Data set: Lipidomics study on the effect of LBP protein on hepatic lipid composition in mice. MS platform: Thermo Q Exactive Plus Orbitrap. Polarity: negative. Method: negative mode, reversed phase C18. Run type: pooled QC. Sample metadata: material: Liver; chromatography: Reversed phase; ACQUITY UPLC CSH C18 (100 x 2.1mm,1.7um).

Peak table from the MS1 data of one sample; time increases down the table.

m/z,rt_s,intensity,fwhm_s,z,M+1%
804.570,932,4.4e5,7,1,36
844.735,932,3.4e5,5,1,49
1563.942,932,2.8e5,11,1,76
1519.954,932,1.9e5,10,1,94
390.904,932,8.7e4,62,-,-
1573.893,932,7.6e4,7,1,61
1435.957,933,6.7e5,7,1,88
712.634,933,2.4e5,5,-,-
267.142,933,9.4e4,21,-,-
1511.920,933,9.2e4,11,1,50
926.643,933,9.0e4,5,-,-
1457.939,934,1.2e5,7,1,100
1605.911,934,1.1e5,18,1,85
1499.983,936,9.0e5,14,1,95
894.751,936,8.2e4,6,-,-
352.705,937,7.7e5,7,-,-
354.702,937,6.6e5,7,1,9
444.640,937,6.0e5,10,-,-
262.767,937,5.6e5,7,-,-
260.770,937,4.4e5,7,-,-
276.797,937,4.4e5,7,-,-
446.637,937,3.5e5,11,1,14
264.765,937,3.3e5,7,-,-
316.946,937,2.9e5,8,-,-
248.959,937,2.8e5,10,-,-
252.776,937,2.4e5,7,-,-
1521.967,937,2.2e5,10,1,85
394.888,937,2.0e5,10,-,-
384.933,937,1.9e5,8,-,-
211.881,937,1.8e5,7,-,-
333.133,937,1.7e5,12,-,-
367.904,937,1.6e5,8,-,-
299.917,937,1.5e5,14,-,-
242.942,937,1.5e5,12,-,-
452.920,937,1.4e5,8,-,-
586.685,937,1.3e5,36,-,-
256.953,937,1.3e5,10,-,-
378.916,937,1.3e5,10,-,-
326.901,937,1.3e5,10,-,-
310.929,937,1.2e5,11,-,-
